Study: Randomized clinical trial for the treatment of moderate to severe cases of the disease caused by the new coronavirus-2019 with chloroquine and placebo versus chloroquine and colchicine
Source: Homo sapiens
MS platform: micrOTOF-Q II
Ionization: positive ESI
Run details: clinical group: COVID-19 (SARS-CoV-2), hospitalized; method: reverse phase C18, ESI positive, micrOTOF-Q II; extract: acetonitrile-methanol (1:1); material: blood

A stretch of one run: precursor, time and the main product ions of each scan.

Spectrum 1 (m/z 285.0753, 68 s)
90.903, 0.071
99.003, 0.141
113.011, 0.043
115.998, 0.046
118.059, 0.054
119.065, 0.051
132.913, 0.025
183.132, 0.015
257.127, 0.051
259.082, 0.069
270.048, 0.047
285.073, 1.000

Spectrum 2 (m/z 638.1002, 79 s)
132.063, 0.111
293.095, 1.000
294.098, 0.119

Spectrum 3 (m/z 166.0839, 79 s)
91.048, 0.057
93.068, 0.037
102.041, 0.061
103.050, 0.788
104.055, 0.095
107.057, 0.031
120.078, 1.000
121.080, 0.102

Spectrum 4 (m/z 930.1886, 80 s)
293.096, 1.000
293.855, 0.032
294.097, 0.445
295.104, 0.253
295.287, 0.040
304.142, 0.032
315.037, 0.053
347.005, 0.031
348.052, 0.060
433.088, 0.050
638.101, 0.346
639.120, 0.304
639.800, 0.035
639.933, 0.035
640.101, 0.407
641.107, 0.100
698.897, 0.059
739.873, 0.057
751.703, 0.050
757.146, 0.031
815.239, 0.041
897.119, 0.038

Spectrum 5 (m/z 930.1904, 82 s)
102.054, 0.069
160.084, 0.070
293.096, 1.000
294.096, 0.619
295.096, 0.340
304.003, 0.054
347.007, 0.064
348.008, 0.064
349.001, 0.090
354.999, 0.039
418.503, 0.036
462.509, 0.040
564.088, 0.058
638.084, 0.298
638.605, 0.037
639.100, 0.250
639.329, 0.060
640.092, 0.450
640.280, 0.036
641.089, 0.043
641.281, 0.036
642.296, 0.061

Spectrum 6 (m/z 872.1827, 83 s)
293.096, 1.000
293.350, 0.034
294.086, 0.032
298.057, 0.036
328.081, 0.063
456.516, 0.073
533.563, 0.032
540.688, 0.032
580.104, 0.091
580.896, 0.032
581.084, 0.258
582.082, 0.153
585.184, 0.034
640.090, 0.065
684.054, 0.061
721.954, 0.054
868.105, 0.050

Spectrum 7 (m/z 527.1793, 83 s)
101.041, 0.041
102.050, 1.000
106.067, 0.060
112.106, 0.106
114.048, 0.141
132.065, 0.169
147.059, 0.034
235.088, 0.109
236.092, 0.062
293.093, 0.570
293.702, 0.035
294.093, 0.137
302.105, 0.030
303.017, 0.042
324.130, 0.087
347.011, 0.034
348.090, 0.042
358.182, 0.046

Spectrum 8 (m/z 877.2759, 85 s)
161.066, 0.044
293.093, 1.000
294.103, 0.369
295.094, 0.232
296.102, 0.031
830.545, 0.037

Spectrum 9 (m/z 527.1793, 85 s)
101.046, 0.047
102.050, 1.000
103.066, 0.043
104.079, 0.044
106.062, 0.049
114.053, 0.247
115.049, 0.051
132.064, 0.190
133.072, 0.046
143.078, 0.045
160.056, 0.080
235.085, 0.061
293.098, 0.506
294.087, 0.100
302.015, 0.043
303.019, 0.047
305.085, 0.040
307.108, 0.042
309.112, 0.047
324.139, 0.084
334.106, 0.044
436.178, 0.046

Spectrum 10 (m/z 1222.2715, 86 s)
293.095, 1.000
294.100, 0.085
638.101, 0.082
930.187, 0.339
931.189, 0.125
932.192, 0.031

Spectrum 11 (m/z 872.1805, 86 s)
132.062, 0.162
160.054, 0.070
293.096, 1.000
293.711, 0.036
294.117, 0.065
294.319, 0.045
349.105, 0.099
485.577, 0.054
541.697, 0.047
580.091, 0.338
580.750, 0.036
581.101, 0.372
582.072, 0.074
582.726, 0.032
585.180, 0.056
689.803, 0.061
804.055, 0.036
856.069, 0.043

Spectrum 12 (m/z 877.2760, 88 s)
160.053, 0.035
167.071, 0.040
293.097, 1.000
294.101, 0.453
295.100, 0.264
296.103, 0.046
586.171, 0.049

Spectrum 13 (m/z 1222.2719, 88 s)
293.096, 1.000
294.098, 0.130
638.098, 0.095
930.185, 0.395
931.184, 0.143
932.195, 0.057

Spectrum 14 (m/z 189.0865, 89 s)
97.286, 0.038
102.053, 1.000
104.254, 0.062
154.112, 0.152

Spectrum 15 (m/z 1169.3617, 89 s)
293.096, 1.000
294.096, 0.158
585.187, 0.289
586.191, 0.063
872.188, 0.035
877.267, 0.070

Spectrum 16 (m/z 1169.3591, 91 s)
293.095, 1.000
294.098, 0.118
585.183, 0.358
586.187, 0.085
873.178, 0.032
877.273, 0.067

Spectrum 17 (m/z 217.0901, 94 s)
102.047, 1.000

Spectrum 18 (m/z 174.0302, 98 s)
99.038, 0.822
102.038, 0.244
102.924, 0.133
146.046, 1.000

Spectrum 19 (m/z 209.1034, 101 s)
103.038, 1.000
107.064, 0.245
117.059, 0.103
146.048, 0.304
193.171, 0.088

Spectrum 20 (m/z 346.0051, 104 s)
97.081, 0.093
97.965, 0.097
98.073, 0.047
99.085, 0.132
111.090, 0.206
112.096, 0.561
113.101, 0.055
113.999, 0.062
115.980, 0.064
116.981, 0.056
130.989, 0.060
132.947, 0.052
154.988, 0.059
158.043, 0.055
256.040, 0.049
258.018, 0.201
259.028, 0.055
284.024, 0.076
302.015, 1.000
303.038, 0.113
304.025, 0.101
325.996, 0.056

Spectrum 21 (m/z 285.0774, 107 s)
91.049, 0.069
103.035, 0.037
104.039, 0.033
105.022, 0.021
110.065, 0.015
117.054, 0.033
122.999, 0.033
125.006, 0.031
126.015, 0.024
136.927, 0.017
138.989, 0.019
141.011, 0.038
193.082, 0.038
222.112, 0.020
257.075, 0.083
257.206, 0.018
285.077, 1.000

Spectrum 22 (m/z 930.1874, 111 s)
283.186, 0.043
292.701, 0.033
293.094, 1.000
293.307, 0.035
293.801, 0.045
294.099, 0.398
297.181, 0.033
346.137, 0.073
347.016, 0.084
349.017, 0.171
600.174, 0.032
638.094, 0.219
639.096, 0.301
639.302, 0.032
640.103, 0.528
640.325, 0.069
640.646, 0.071
643.076, 0.113
669.267, 0.033
675.637, 0.043
814.184, 0.052

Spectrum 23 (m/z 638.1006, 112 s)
132.063, 0.102
160.058, 0.032
293.095, 1.000
294.099, 0.123

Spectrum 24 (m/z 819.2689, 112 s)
102.040, 0.195
132.092, 0.179
134.053, 0.139
292.850, 0.043
293.102, 1.000
294.092, 0.059
294.165, 0.099
299.164, 0.053
325.148, 0.088
476.319, 0.099
527.183, 0.131
528.159, 0.091
761.288, 0.053

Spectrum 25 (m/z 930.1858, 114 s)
160.053, 0.120
291.688, 0.033
293.098, 1.000
293.950, 0.048
294.094, 0.479
295.095, 0.267
296.091, 0.068
296.357, 0.036
349.035, 0.106
425.844, 0.031
636.633, 0.038
638.085, 0.236
638.283, 0.041
639.105, 0.188
640.099, 0.229
640.514, 0.036
641.119, 0.188
641.309, 0.086
646.029, 0.040
647.027, 0.045
658.020, 0.048
756.205, 0.084

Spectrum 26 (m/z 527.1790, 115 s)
88.032, 0.034
98.052, 0.046
102.050, 1.000
103.056, 0.158
114.056, 0.184
132.062, 0.443
143.084, 0.032
160.047, 0.036
235.094, 0.099
285.202, 0.037
292.089, 0.042
293.101, 0.465
294.119, 0.059
311.037, 0.037
324.122, 0.101

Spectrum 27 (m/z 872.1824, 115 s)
160.095, 0.070
280.133, 0.080
292.874, 0.034
293.095, 1.000
294.304, 0.080
362.975, 0.042
499.188, 0.050
580.078, 0.183
581.096, 0.447
581.261, 0.066
582.093, 0.179
585.185, 0.095
736.432, 0.056

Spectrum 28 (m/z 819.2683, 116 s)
63.894, 0.218
102.051, 0.567
149.816, 0.032
229.799, 0.144
293.096, 1.000
294.095, 0.666
294.274, 0.042
296.092, 0.148
299.019, 0.056
475.276, 0.092
527.176, 0.085
528.089, 0.123
621.435, 0.102
634.093, 0.106

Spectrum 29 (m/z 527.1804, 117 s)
102.052, 1.000
103.052, 0.061
114.054, 0.120
132.073, 0.134
133.064, 0.052
235.104, 0.041
292.089, 0.081
293.096, 0.397
294.090, 0.070
320.888, 0.036
324.138, 0.131
350.098, 0.032

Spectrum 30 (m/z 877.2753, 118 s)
161.059, 0.068
250.799, 0.036
293.092, 1.000
294.100, 0.582
294.330, 0.032
295.099, 0.248
296.158, 0.078
570.295, 0.030
589.286, 0.049

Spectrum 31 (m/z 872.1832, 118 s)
134.043, 0.062
160.108, 0.065
231.018, 0.038
293.103, 1.000
294.343, 0.050
295.981, 0.056
580.089, 0.208
581.159, 0.100
582.063, 0.050
582.552, 0.047
583.111, 0.085
688.044, 0.120
800.995, 0.073

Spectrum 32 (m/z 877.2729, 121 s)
114.057, 0.071
132.056, 0.071
133.056, 0.087
161.075, 0.068
247.071, 0.034
293.097, 1.000
294.095, 0.620
294.306, 0.031
295.100, 0.227
295.764, 0.031
296.106, 0.079

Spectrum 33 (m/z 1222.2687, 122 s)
293.096, 1.000
294.100, 0.104
638.092, 0.104
930.185, 0.389
931.195, 0.129
932.191, 0.053

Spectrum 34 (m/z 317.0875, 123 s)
97.035, 0.046
98.993, 0.293
124.071, 0.040
124.996, 0.051
126.009, 1.000
127.010, 0.050
144.025, 0.084
213.044, 0.038
289.067, 0.048
299.091, 0.149
315.082, 0.373
317.087, 0.637

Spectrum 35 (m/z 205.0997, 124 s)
89.032, 0.042
90.040, 0.063
91.049, 0.208
92.055, 0.043
103.048, 0.177
104.046, 0.040
115.051, 1.000
116.056, 0.255
117.054, 0.686
118.062, 0.477
129.041, 0.064
130.060, 0.162
132.082, 0.041
142.058, 0.062
143.075, 0.058
144.080, 0.122
146.056, 0.383
147.063, 0.039

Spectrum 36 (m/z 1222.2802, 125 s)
293.095, 1.000
294.103, 0.056
638.089, 0.049
930.186, 0.256
931.192, 0.129

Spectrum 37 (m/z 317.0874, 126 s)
98.991, 0.214
126.009, 1.000
127.011, 0.046
144.019, 0.188
163.052, 0.032
231.051, 0.034
259.076, 0.038
299.078, 0.273
301.076, 0.031
315.075, 0.370
317.087, 0.631

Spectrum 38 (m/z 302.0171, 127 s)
103.030, 0.889
118.060, 0.911
268.043, 1.000

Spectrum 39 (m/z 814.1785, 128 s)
132.059, 0.434
160.060, 0.193
161.076, 0.077
164.041, 0.052
293.097, 1.000
293.709, 0.047
294.231, 0.052
298.732, 0.073
307.114, 0.219
381.439, 0.167
442.055, 0.163
460.091, 0.103
488.686, 0.043
497.657, 0.103
501.033, 0.124
522.072, 0.635
522.690, 0.030
523.071, 0.210
536.443, 0.034
638.090, 0.159
639.195, 0.124

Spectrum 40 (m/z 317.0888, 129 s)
98.999, 0.180
109.063, 0.030
116.023, 0.040
125.838, 0.046
126.009, 1.000
127.010, 0.120
128.000, 0.121
144.015, 0.277
167.030, 0.043
198.042, 0.043
271.061, 0.069
289.059, 0.046
299.063, 0.090
300.082, 0.059
301.075, 0.045
314.291, 0.039
315.078, 0.456
317.087, 0.874

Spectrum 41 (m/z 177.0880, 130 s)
80.061, 0.058
97.068, 0.097
102.050, 1.000
103.058, 0.286
132.060, 0.119

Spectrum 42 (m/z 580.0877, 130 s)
102.068, 0.170
103.082, 0.118
109.068, 0.135
114.049, 0.135
115.048, 0.056
132.061, 0.378
292.760, 0.038
293.100, 1.000
293.697, 0.049
294.092, 0.149
294.192, 0.160
302.018, 0.149
326.931, 0.056
339.984, 0.108
346.995, 0.108
349.005, 0.122
516.181, 0.101
541.383, 0.083
577.383, 0.083

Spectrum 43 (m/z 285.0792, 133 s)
91.054, 1.000
104.939, 0.423
117.052, 0.769
118.057, 0.269
140.029, 0.558
193.085, 0.346
231.985, 0.577
236.772, 0.827
256.914, 0.346
257.118, 0.366

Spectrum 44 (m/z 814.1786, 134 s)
51.924, 0.302
133.060, 0.182
292.977, 0.076
293.098, 0.786
293.341, 0.126
294.107, 0.358
294.745, 0.126
349.017, 0.208
421.969, 0.094
468.305, 0.057
522.082, 1.000
522.874, 0.113
523.099, 0.251
524.080, 0.189
525.120, 0.195
525.220, 0.277
526.169, 0.346
555.930, 0.132
638.082, 0.182
638.675, 0.088
690.217, 0.151
736.980, 0.302

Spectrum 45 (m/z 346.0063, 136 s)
96.057, 0.046
97.073, 0.280
97.967, 0.053
99.084, 0.176
106.946, 0.048
111.088, 0.253
112.096, 0.646
113.096, 0.103
115.972, 0.072
128.982, 0.055
131.976, 0.073
132.972, 0.051
155.014, 0.055
172.035, 0.062
258.026, 0.273
259.027, 0.110
285.026, 0.046
300.060, 0.045
302.015, 1.000
303.016, 0.266
343.991, 0.053
346.008, 0.126

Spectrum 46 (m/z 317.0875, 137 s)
98.998, 0.146
126.009, 0.644
146.014, 0.155
285.980, 0.172
299.088, 0.236
315.076, 1.000
315.187, 0.155

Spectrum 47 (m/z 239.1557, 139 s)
89.053, 0.336
103.058, 0.359
104.059, 0.523
112.886, 0.047
133.093, 1.000
133.959, 0.117
134.090, 0.633
153.174, 0.047

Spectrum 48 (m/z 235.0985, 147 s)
102.051, 1.000
114.053, 0.062
132.063, 0.156
160.057, 0.111

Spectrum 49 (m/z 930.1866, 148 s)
293.096, 1.000
293.984, 0.047
294.107, 0.246
295.101, 0.272
296.096, 0.068
324.377, 0.044
347.006, 0.266
349.014, 0.260
470.898, 0.095
578.108, 0.044
636.729, 0.033
637.468, 0.047
638.085, 0.450
639.100, 0.367
639.436, 0.033
640.108, 0.423
640.735, 0.041
641.110, 0.343
643.093, 0.092
687.999, 0.053
699.401, 0.074
749.550, 0.047

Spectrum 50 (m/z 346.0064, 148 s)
96.964, 0.036
97.072, 0.101
99.084, 0.079
111.098, 0.233
112.100, 0.766
113.099, 0.047
116.981, 0.096
127.979, 0.062
133.987, 0.060
141.013, 0.035
143.989, 0.043
150.989, 0.048
156.993, 0.043
159.995, 0.045
190.031, 0.050
257.931, 0.051
258.041, 0.268
276.024, 0.037
302.020, 1.000
303.024, 0.318
304.012, 0.041
305.881, 0.040

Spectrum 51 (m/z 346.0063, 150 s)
97.070, 0.218
98.074, 0.081
99.086, 0.237
109.072, 0.065
111.096, 0.112
112.095, 0.617
113.100, 0.081
114.927, 0.047
116.981, 0.146
128.997, 0.055
129.990, 0.048
132.977, 0.058
157.002, 0.132
167.013, 0.052
168.026, 0.070
258.032, 0.175
299.082, 0.047
302.021, 1.000
303.015, 0.171
304.018, 0.091
343.050, 0.085
346.008, 0.151

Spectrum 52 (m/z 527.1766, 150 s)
102.053, 1.000
114.052, 0.443
116.069, 0.268
124.996, 0.095
132.062, 0.171
235.124, 0.053
274.075, 0.092
288.145, 0.097
293.098, 0.697
294.042, 0.085
300.210, 0.065
313.363, 0.097
333.069, 0.083
333.162, 0.074
334.109, 0.065
349.006, 0.076
366.127, 0.148
369.032, 0.060
393.945, 0.106
403.250, 0.125
459.236, 0.058
462.314, 0.065

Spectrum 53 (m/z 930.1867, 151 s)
161.064, 0.087
260.731, 0.036
292.973, 0.047
293.095, 1.000
294.102, 0.085
295.095, 0.150
347.988, 0.069
349.017, 0.178
638.094, 0.209
638.535, 0.041
639.087, 0.408
640.102, 0.288
641.103, 0.211
641.607, 0.039
642.088, 0.034
686.275, 0.073
756.196, 0.063
872.210, 0.057

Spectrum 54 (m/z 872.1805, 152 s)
102.040, 0.186
132.838, 0.062
277.050, 0.100
293.095, 1.000
294.092, 0.310
298.098, 0.186
492.461, 0.229
579.643, 0.067
580.708, 0.090
581.074, 0.114
582.105, 0.233
583.064, 0.214
639.080, 0.048
667.431, 0.148
721.781, 0.100
722.301, 0.114

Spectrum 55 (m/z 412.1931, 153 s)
90.027, 0.020
102.059, 0.035
112.075, 0.036
113.028, 0.015
116.077, 0.037
124.997, 0.033
236.179, 0.040
285.006, 0.103
293.091, 0.100
320.138, 0.038
365.690, 0.007
393.655, 0.015
394.203, 0.016
396.402, 0.012
409.112, 0.012
410.389, 0.009
412.196, 1.000

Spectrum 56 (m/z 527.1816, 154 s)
86.052, 0.091
102.055, 0.782
103.056, 0.180
104.045, 0.110
106.071, 0.113
109.029, 0.097
114.054, 0.210
121.022, 0.119
132.061, 0.522
235.178, 0.091
274.095, 0.149
275.091, 0.127
288.153, 0.113
292.123, 0.110
293.096, 1.000
294.127, 0.105
307.090, 0.149
351.029, 0.108
366.144, 0.246
403.214, 0.312
444.973, 0.091
499.508, 0.116

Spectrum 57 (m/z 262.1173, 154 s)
93.024, 0.126
94.059, 0.165
106.052, 0.106
108.034, 0.169
110.057, 0.130
111.040, 0.295
115.991, 0.047
119.929, 0.039
120.039, 1.000
121.038, 0.492
121.123, 0.110
130.047, 0.177
132.089, 0.169
210.237, 0.110
230.010, 0.114
246.245, 0.031

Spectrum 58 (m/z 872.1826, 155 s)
160.057, 0.238
228.947, 0.106
237.084, 0.269
291.758, 0.094
291.921, 0.050
292.076, 0.050
293.095, 1.000
293.809, 0.081
294.100, 0.213
294.997, 0.131
295.120, 0.175
296.062, 0.081
312.862, 0.106
315.974, 0.112
505.164, 0.081
579.874, 0.131
580.099, 0.612
581.057, 0.238
582.118, 0.656
583.154, 0.200
600.998, 0.156
837.910, 0.125

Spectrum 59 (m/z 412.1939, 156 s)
124.028, 0.029
124.912, 0.020
124.999, 0.030
125.999, 0.037
128.024, 0.033
137.061, 0.020
151.989, 0.029
173.075, 0.035
268.128, 0.021
285.004, 0.064
293.095, 0.061
317.046, 0.029
324.051, 0.025
335.068, 0.040
348.058, 0.011
348.959, 0.007
394.174, 0.108
395.040, 0.009
395.779, 0.007
396.958, 0.043
410.141, 0.007
412.190, 1.000

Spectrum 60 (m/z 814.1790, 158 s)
102.044, 0.175
131.047, 0.075
293.117, 0.215
294.095, 0.132
295.733, 0.057
345.989, 0.061
521.630, 0.088
522.079, 1.000
522.880, 0.048
523.082, 0.118
524.095, 0.184
525.092, 0.114
525.911, 0.096
527.284, 0.175
580.062, 0.154
581.099, 0.224
634.329, 0.092
638.094, 0.342
639.112, 0.105
640.111, 0.171
731.379, 0.114
744.656, 0.110

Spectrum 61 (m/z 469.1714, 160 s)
101.039, 0.037
102.053, 0.218
132.062, 0.166
133.059, 0.034
160.059, 0.082
177.129, 0.044
293.097, 1.000
294.119, 0.055
298.776, 0.036
351.786, 0.043
381.129, 0.047

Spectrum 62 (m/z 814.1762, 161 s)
102.054, 1.000
293.109, 0.772
294.103, 0.750
349.150, 0.348
521.423, 0.207
522.104, 0.783
523.119, 0.391
523.812, 0.141
525.131, 0.348
526.175, 0.315
553.045, 0.489
576.831, 0.228
580.077, 0.685
581.109, 0.359
585.805, 0.293
638.156, 0.174
639.120, 0.239
792.140, 0.217

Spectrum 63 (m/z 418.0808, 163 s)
100.013, 0.671
102.036, 0.163
122.057, 0.152
124.992, 0.060
126.012, 0.187
134.007, 0.138
144.010, 0.145
255.030, 0.141
273.060, 1.000
274.077, 0.039
274.185, 0.049
277.152, 0.067
280.997, 0.110
299.020, 0.495
300.040, 0.127
301.012, 0.152
306.226, 0.067
311.279, 0.057
328.167, 0.067
373.951, 0.113
377.800, 0.057
418.082, 0.410
